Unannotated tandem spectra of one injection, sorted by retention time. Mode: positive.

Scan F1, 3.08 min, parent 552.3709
126.0482 ... 4, 183.1466 ... 26, 184.1474 ... 8, 211.1406 ... 32, 212.1468 ... 4,
229.1529 ... 100, 230.1525 ... 16, 239.1294 ... 5, 291.1917 ... 3, 296.2459 ... 4,
306.2123 ... 3, 323.1733 ... 3, 324.2293 ... 15, 325.2321 ... 4, 342.2112 ... 3,
439.2794 ... 5, 492.1847 ... 3, 500.2924 ... 4, 552.3649 ... 4

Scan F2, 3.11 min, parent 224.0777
152.0421 ... 8, 170.0548 ... 5, 171.0494 ... 5, 179.0560 ... 100, 180.0590 ... 21,
181.0713 ... 10, 196.0811 ... 4, 197.0688 ... 7, 207.0528 ... 41, 208.0552 ... 6,
224.0766 ... 6

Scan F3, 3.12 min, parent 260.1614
89.0269 ... 4, 144.0322 ... 4, 148.0612 ... 4, 158.0600 ... 6, 159.0605 ... 11,
160.0619 ... 3, 162.0416 ... 5, 172.0698 ... 4, 174.0524 ... 4, 175.0569 ... 17,
176.0601 ... 4, 184.0706 ... 5, 186.0760 ... 4, 190.0864 ... 3, 214.1268 ... 4,
242.1463 ... 4, 258.1069 ... 4, 260.1608 ... 100

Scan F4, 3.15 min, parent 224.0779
128.0386 ... 4, 152.0403 ... 6, 170.0520 ... 7, 171.0551 ... 4, 179.0561 ... 100,
180.0603 ... 11, 181.0692 ... 6, 197.0629 ... 8, 207.0517 ... 51, 208.0599 ... 6

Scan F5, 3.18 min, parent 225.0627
128.0384 ... 7, 152.0392 ... 12, 153.0387 ... 7, 159.0551 ... 5, 171.0459 ... 6,
178.0282 ... 5, 179.0545 ... 100, 180.0562 ... 9, 197.0656 ... 12, 207.0541 ... 33,
208.0511 ... 7

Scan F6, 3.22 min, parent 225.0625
79.0373 ... 3, 120.0383 ... 4, 152.0424 ... 16, 153.0441 ... 6, 170.0549 ... 4,
171.0454 ... 7, 178.0268 ... 6, 179.0554 ... 100, 180.0569 ... 38, 181.0642 ... 4,
185.0748 ... 4, 189.0678 ... 4, 197.0667 ... 13, 207.0515 ... 37, 208.0536 ... 6,
209.0083 ... 3, 225.0604 ... 9

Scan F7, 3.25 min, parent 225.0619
150.1705 ... 4, 152.0407 ... 5, 153.0432 ... 10, 156.0705 ... 3, 170.0520 ... 10,
171.0509 ... 10, 178.0237 ... 15, 179.0526 ... 100, 180.0613 ... 15, 183.0944 ... 3,
185.0749 ... 4, 197.0654 ... 8, 207.0509 ... 22, 208.0512 ... 6, 209.0186 ... 4,
225.0583 ... 16

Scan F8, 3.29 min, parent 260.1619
71.0377 ... 4, 119.0622 ... 4, 130.0590 ... 7, 133.0421 ... 4, 145.0515 ... 3,
146.0528 ... 7, 147.0584 ... 13, 148.0689 ... 9, 159.0634 ... 21, 160.0538 ... 4,
166.0280 ... 4, 168.0547 ... 5, 172.0698 ... 4, 174.0623 ... 5, 175.0562 ... 51,
176.0609 ... 13, 185.0665 ... 4, 186.0772 ... 6, 214.1267 ... 3, 237.1571 ... 4,
258.1473 ... 7, 260.1635 ... 100

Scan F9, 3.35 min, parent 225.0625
152.0433 ... 7, 153.0404 ... 4, 171.0495 ... 4, 179.0545 ... 100, 180.0597 ... 10,
181.0676 ... 4, 197.0693 ... 6, 207.0510 ... 30, 208.0537 ... 5, 225.0639 ... 8

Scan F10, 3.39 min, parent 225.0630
152.0406 ... 5, 153.0409 ... 5, 170.0536 ... 4, 179.0548 ... 100, 180.0603 ... 17,
197.0668 ... 9, 207.0525 ... 38, 208.0560 ... 4, 225.0630 ... 9

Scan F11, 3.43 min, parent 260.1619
118.0561 ... 2, 133.0419 ... 3, 145.0359 ... 6, 146.0557 ... 3, 158.0582 ... 3,
159.0628 ... 11, 160.0647 ... 3, 162.0414 ... 4, 163.0514 ... 2, 164.0542 ... 2,
172.0612 ... 2, 175.0566 ... 37, 176.0615 ... 3, 186.0862 ... 6, 187.0850 ... 3,
188.0702 ... 7, 198.0854 ... 5, 204.8638 ... 3, 207.0502 ... 3, 244.0781 ... 2,
253.9554 ... 3, 260.1629 ... 100

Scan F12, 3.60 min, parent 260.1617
119.0691 ... 1, 134.0439 ... 2, 145.0437 ... 2, 146.0542 ... 6, 147.0601 ... 8,
158.0458 ... 1, 159.0603 ... 10, 160.0665 ... 2, 162.0474 ... 7, 172.0691 ... 5,
175.0563 ... 31, 176.0587 ... 3, 186.0767 ... 3, 187.0925 ... 2, 188.0697 ... 9,
189.0724 ... 3, 190.0702 ... 1, 198.0862 ... 2, 200.0986 ... 1, 202.0726 ... 1,
258.1477 ... 4, 260.1617 ... 100

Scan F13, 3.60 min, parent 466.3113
145.0898 ... 15, 158.0827 ... 26, 159.1085 ... 13, 173.1249 ... 13, 183.1095 ... 13,
184.1011 ... 11, 189.1208 ... 12, 198.1090 ... 20, 209.1309 ... 33, 211.1344 ... 24,
213.1570 ... 39, 223.1463 ... 11, 227.1477 ... 41, 229.1566 ... 19, 230.1709 ... 11,
243.1729 ... 15, 295.2312 ... 12, 319.2437 ... 24, 337.2528 ... 100, 338.2599 ... 20,
386.0194 ... 14, 412.2803 ... 93

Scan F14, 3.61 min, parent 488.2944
130.0590 ... 5, 173.1249 ... 6, 212.0888 ... 7, 228.1445 ... 8, 231.1777 ... 7,
235.1294 ... 12, 261.1849 ... 7, 268.1881 ... 7, 322.9671 ... 6, 337.2693 ... 10,
413.2638 ... 13, 422.2352 ... 6, 452.2601 ... 7, 470.2888 ... 9, 471.2570 ... 9,
488.2945 ... 100

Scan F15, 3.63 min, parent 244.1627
130.0586 ... 8, 146.0486 ... 32, 147.0772 ... 5, 148.0374 ... 10, 159.0609 ... 41,
160.0679 ... 19, 161.0630 ... 7, 162.0515 ... 5, 165.0843 ... 9, 172.0024 ... 9,
172.0703 ... 24, 173.0826 ... 20, 174.0484 ... 28, 175.0558 ... 23, 184.0700 ... 9,
185.0717 ... 8, 186.0762 ... 15, 242.0702 ... 7, 242.1497 ... 27, 244.1650 ... 100

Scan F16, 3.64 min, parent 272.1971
92.1270 ... 4, 120.0307 ... 4, 130.0586 ... 5, 159.0621 ... 43, 160.0614 ... 7,
162.0434 ... 3, 168.0809 ... 5, 172.0663 ... 13, 173.0742 ... 8, 175.0506 ... 7,
176.0387 ... 3, 184.0725 ... 12, 185.0729 ... 12, 186.0709 ... 10, 198.0883 ... 4,
199.0929 ... 3, 201.0946 ... 4, 202.0993 ... 3, 216.1831 ... 4, 217.0650 ... 4,
270.1797 ... 33, 272.1994 ... 100

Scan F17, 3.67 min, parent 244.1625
92.0538 ... 6, 145.0590 ... 7, 146.0589 ... 7, 147.0592 ... 7, 159.0612 ... 100,
159.1276 ... 8, 160.0698 ... 13, 162.0463 ... 13, 172.0731 ... 24, 172.9656 ... 5,
173.0752 ... 8, 175.0572 ... 37, 184.0771 ... 16, 185.0786 ... 11, 186.0997 ... 27,
187.1098 ... 22, 188.0684 ... 17, 198.1231 ... 8, 200.0839 ... 5, 241.1097 ... 8,
242.1505 ... 43

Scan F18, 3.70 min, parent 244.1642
120.0595 ... 4, 130.0664 ... 3, 145.0669 ... 3, 153.0593 ... 3, 154.0625 ... 5,
158.0540 ... 13, 159.0620 ... 72, 160.0602 ... 6, 162.0602 ... 3, 170.0664 ... 3,
172.0697 ... 18, 173.0743 ... 11, 176.0647 ... 3, 184.0725 ... 22, 185.0786 ... 5,
186.0890 ... 8, 198.0875 ... 3, 199.0936 ... 5, 200.0661 ... 3, 212.1075 ... 5,
242.1487 ... 5, 244.1682 ... 100

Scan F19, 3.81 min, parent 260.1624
120.0337 ... 1, 130.0532 ... 2, 146.0542 ... 4, 147.0628 ... 3, 158.0544 ... 4,
159.0610 ... 30, 160.0640 ... 3, 162.0476 ... 10, 172.0688 ... 9, 173.0775 ... 2,
175.0583 ... 26, 176.0643 ... 4, 185.0753 ... 2, 186.0876 ... 9, 187.0877 ... 1,
188.0656 ... 6, 198.0913 ... 2, 203.0890 ... 1, 214.1198 ... 1, 242.1505 ... 2,
258.1602 ... 3, 260.1626 ... 100

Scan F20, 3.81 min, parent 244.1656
129.0433 ... 3, 130.0591 ... 4, 146.0524 ... 6, 147.0546 ... 3, 158.0479 ... 3,
159.0606 ... 52, 160.0622 ... 3, 168.0714 ... 4, 172.0030 ... 5, 172.0688 ... 14,
173.0740 ... 10, 175.0581 ... 9, 176.0647 ... 3, 184.0678 ... 11, 185.0792 ... 7,
189.0684 ... 5, 198.0875 ... 4, 199.0756 ... 4, 213.0835 ... 3, 239.0754 ... 3,
242.1514 ... 18, 244.1685 ... 100

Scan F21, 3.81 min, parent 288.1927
120.0329 ... 4, 159.0614 ... 45, 160.0665 ... 7, 172.0724 ... 7, 173.0737 ... 3,
175.0595 ... 7, 183.0602 ... 3, 184.0688 ... 10, 185.0783 ... 4, 198.0880 ... 6,
199.0870 ... 3, 228.1331 ... 3, 270.1852 ... 100, 271.1888 ... 13, 286.1788 ... 12,
288.1943 ... 19

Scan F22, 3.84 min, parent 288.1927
97.0940 ... 10, 109.0431 ... 9, 145.0823 ... 9, 158.0578 ... 17, 159.0636 ... 30,
160.0654 ... 14, 162.0508 ... 37, 172.0689 ... 31, 173.0646 ... 9, 175.0560 ... 29,
183.0650 ... 11, 184.0712 ... 18, 185.0796 ... 25, 186.0773 ... 16, 187.0927 ... 12,
188.0657 ... 17, 198.0882 ... 56, 268.1676 ... 10, 270.1846 ... 96, 271.1849 ... 14,
286.1789 ... 74, 288.1962 ... 100

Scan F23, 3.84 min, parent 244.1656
120.0731 ... 3, 130.0592 ... 4, 143.0623 ... 3, 144.0706 ... 3, 159.0619 ... 51,
160.0673 ... 4, 161.0717 ... 4, 172.0688 ... 16, 173.0650 ... 3, 175.0600 ... 3,
177.0303 ... 3, 184.0697 ... 10, 185.0687 ... 3, 186.0479 ... 9, 187.0882 ... 3,
188.0706 ... 4, 198.0876 ... 8, 198.2222 ... 3, 202.0729 ... 3, 219.9776 ... 5,
242.1584 ... 5, 244.1686 ... 100

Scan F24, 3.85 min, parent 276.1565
130.0519 ... 10, 133.0423 ... 9, 146.0514 ... 6, 147.0600 ... 5, 154.8310 ... 13,
159.0669 ... 11, 160.0620 ... 6, 161.0753 ... 10, 175.0614 ... 50, 176.9540 ... 7,
178.0460 ... 11, 187.0878 ... 10, 188.0618 ... 16, 204.0895 ... 9, 225.0934 ... 8,
230.1132 ... 7, 273.2074 ... 7, 274.1794 ... 100, 276.1599 ... 13

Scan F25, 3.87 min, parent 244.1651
104.0813 ... 3, 120.0310 ... 6, 131.0569 ... 3, 147.0618 ... 4, 158.0519 ... 2,
159.0606 ... 60, 160.0694 ... 9, 162.0519 ... 2, 168.0810 ... 3, 172.0723 ... 26,
173.0697 ... 5, 174.0569 ... 2, 175.0584 ... 15, 184.0692 ... 20, 185.0732 ... 7,
186.0796 ... 6, 187.0750 ... 2, 188.0597 ... 4, 199.1024 ... 3, 200.0865 ... 3,
242.1498 ... 17, 244.1661 ... 100

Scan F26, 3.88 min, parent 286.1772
118.0557 ... 9, 146.0358 ... 8, 147.0621 ... 19, 154.0544 ... 8, 158.0534 ... 28,
159.0613 ... 41, 160.0571 ... 10, 162.0472 ... 11, 172.0671 ... 9, 173.0790 ... 8,
174.0499 ... 16, 175.0547 ... 56, 183.0600 ... 15, 184.0717 ... 23, 186.0646 ... 18,
188.0654 ... 13, 198.0878 ... 28, 198.1591 ... 10, 199.1014 ... 14, 242.0807 ... 9,
270.1856 ... 10, 286.1791 ... 100

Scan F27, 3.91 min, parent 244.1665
130.0616 ... 2, 145.0489 ... 2, 156.0759 ... 2, 158.0517 ... 2, 159.0617 ... 53,
160.0619 ... 8, 168.0763 ... 3, 172.0703 ... 24, 173.0710 ... 4, 184.0703 ... 29,
185.0763 ... 15, 186.0836 ... 6, 199.0861 ... 2, 242.1515 ... 16, 244.1674 ... 100

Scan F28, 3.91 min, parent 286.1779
116.0417 ... 9, 134.0364 ... 8, 155.0687 ... 9, 156.0829 ... 12, 158.0470 ... 12,
159.0630 ... 29, 160.0697 ... 17, 162.0458 ... 18, 172.0714 ... 43, 173.0660 ... 10,
174.0500 ... 26, 175.0562 ... 25, 184.0717 ... 23, 185.0836 ... 13, 186.0607 ... 29,
198.0880 ... 45, 200.0598 ... 9, 212.1071 ... 12, 240.1174 ... 9, 241.1392 ... 9,
284.1972 ... 24, 286.1795 ... 100

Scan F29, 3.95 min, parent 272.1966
147.0589 ... 3, 158.0522 ... 6, 159.0640 ... 35, 160.0675 ... 8, 168.0752 ... 2,
172.0716 ... 21, 173.0750 ... 8, 175.0566 ... 4, 184.0712 ... 35, 185.0777 ... 17,
186.0838 ... 11, 188.0706 ... 3, 198.0893 ... 5, 199.0847 ... 2, 201.1045 ... 2,
270.1852 ... 60, 272.2002 ... 100

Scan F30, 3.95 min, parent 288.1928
145.0439 ... 13, 146.0591 ... 25, 158.0540 ... 26, 159.0608 ... 70, 160.0673 ... 23,
162.0506 ... 18, 171.0622 ... 12, 175.0538 ... 34, 176.0648 ... 17, 183.0603 ... 13,
184.0655 ... 39, 185.0769 ... 36, 186.0552 ... 22, 188.0657 ... 20, 189.0756 ... 25,
197.0785 ... 11, 198.0885 ... 27, 199.0898 ... 21, 212.1077 ... 16, 232.0512 ... 11,
270.1880 ... 11, 286.1803 ... 100

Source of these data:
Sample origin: Pseudomonas aeruginosa
Mass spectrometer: microTOF LC
Preparation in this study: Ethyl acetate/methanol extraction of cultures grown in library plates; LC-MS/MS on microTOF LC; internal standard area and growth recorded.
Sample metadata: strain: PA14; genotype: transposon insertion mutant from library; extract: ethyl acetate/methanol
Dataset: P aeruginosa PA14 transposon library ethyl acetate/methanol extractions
